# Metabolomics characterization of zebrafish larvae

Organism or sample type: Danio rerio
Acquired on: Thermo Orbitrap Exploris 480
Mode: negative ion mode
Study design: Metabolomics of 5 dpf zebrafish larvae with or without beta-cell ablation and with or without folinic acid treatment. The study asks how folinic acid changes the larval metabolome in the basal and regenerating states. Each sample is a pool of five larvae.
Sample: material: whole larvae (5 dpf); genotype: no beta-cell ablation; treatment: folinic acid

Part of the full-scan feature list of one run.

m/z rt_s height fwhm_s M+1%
434.237 114 4.1e6 4 25
341.179 114 3.6e6 5 20
465.304 114 7.0e5 6 30
509.331 115 8.9e6 4 32
327.164 115 4.3e6 4 17
408.221 115 3.3e6 4 24
157.901 115 1.9e6 5 -
369.980 115 1.6e6 4 8
412.253 115 1.3e6 4 27
418.300 115 1.1e6 4 27
362.237 116 2.5e6 5 21
348.221 116 2.3e6 5 18
360.221 116 1.8e6 6 25
346.206 116 1.2e6 6 19
358.206 116 1.0e6 5 18
314.152 116 8.5e5 6 9
388.253 116 7.9e5 4 20
318.175 118 5.9e6 4 16
313.148 118 5.0e6 6 -
334.206 118 5.0e6 6 16
332.190 118 4.7e6 6 17
354.174 118 3.5e6 6 21
330.175 118 2.9e6 4 18
344.190 118 9.9e5 6 20
112.986 118 7.8e5 3 -
320.190 119 6.1e6 5 16
299.132 119 4.3e6 4 15
328.158 119 2.0e6 4 19
311.186 119 6.3e5 5 20
306.175 120 7.4e6 5 14
244.029 120 6.2e6 4 9
304.159 120 3.0e6 5 15
112.986 120 2.5e6 4 3
330.138 120 2.4e6 5 20
226.830 120 1.6e6 8 -
126.905 121 2.6e6 4 -
292.159 121 5.0e6 8 13
290.143 121 1.5e6 8 13
285.117 121 1.4e6 6 17
380.714 121 7.7e5 6 -
112.986 122 2.6e6 4 3
400.180 124 6.7e6 5 20
276.128 124 4.2e6 6 13
207.012 124 1.0e6 6 13
336.185 124 6.8e5 17 -
213.012 124 6.4e5 7 21
250.014 124 1.5e7 6 7
246.985 124 1.2e6 6 7
447.134 124 9.6e5 5 23
215.013 125 8.7e6 6 8
278.143 125 6.3e6 6 12
274.112 125 5.3e6 5 13
515.305 125 1.1e6 9 29
357.101 125 8.2e5 5 14
341.143 125 8.0e5 6 14
239.129 126 1.1e6 6 14
85.004 126 1.1e6 11 -
264.128 127 2.6e6 7 11
327.233 128 9.8e6 7 23
262.112 128 1.5e6 6 13
199.007 128 1.0e6 6 7
301.217 128 2.4e6 6 22
171.012 128 1.2e6 5 12
320.154 128 8.9e5 6 12
254.982 128 7.8e5 8 8
250.112 129 3.2e6 6 10
327.127 129 2.0e6 6 14
277.181 129 1.7e6 6 16
309.171 130 2.1e6 8 21
134.895 130 1.7e6 10 -
172.007 131 1.7e7 6 7
297.244 131 1.5e6 6 -
227.202 131 1.3e6 6 18
249.150 131 1.2e6 6 15
318.138 131 1.1e6 5 17
301.121 131 1.0e6 8 17
293.176 132 2.2e7 5 17
248.096 132 3.4e6 7 11
269.212 132 2.9e6 6 19
279.233 132 2.4e6 6 22
236.105 132 2.2e6 4 13
605.406 132 1.9e6 6 38
221.155 132 1.4e6 4 15
253.123 132 7.3e5 4 22
329.047 133 3.1e6 5 13
255.197 133 9.7e5 5 11
372.053 133 7.9e5 6 12
153.473 133 7.6e5 5 -
311.223 133 6.8e5 7 19
375.052 133 6.8e5 6 18
294.138 134 8.7e5 5 12
241.181 135 8.7e5 6 15
85.004 135 7.5e5 14 -
171.139 136 7.2e5 5 -
420.250 136 6.2e5 5 27
531.299 137 4.3e7 5 30
255.233 137 9.3e6 10 17
239.060 137 6.6e6 7 -
313.079 137 3.7e6 5 21
165.041 137 3.1e6 7 3
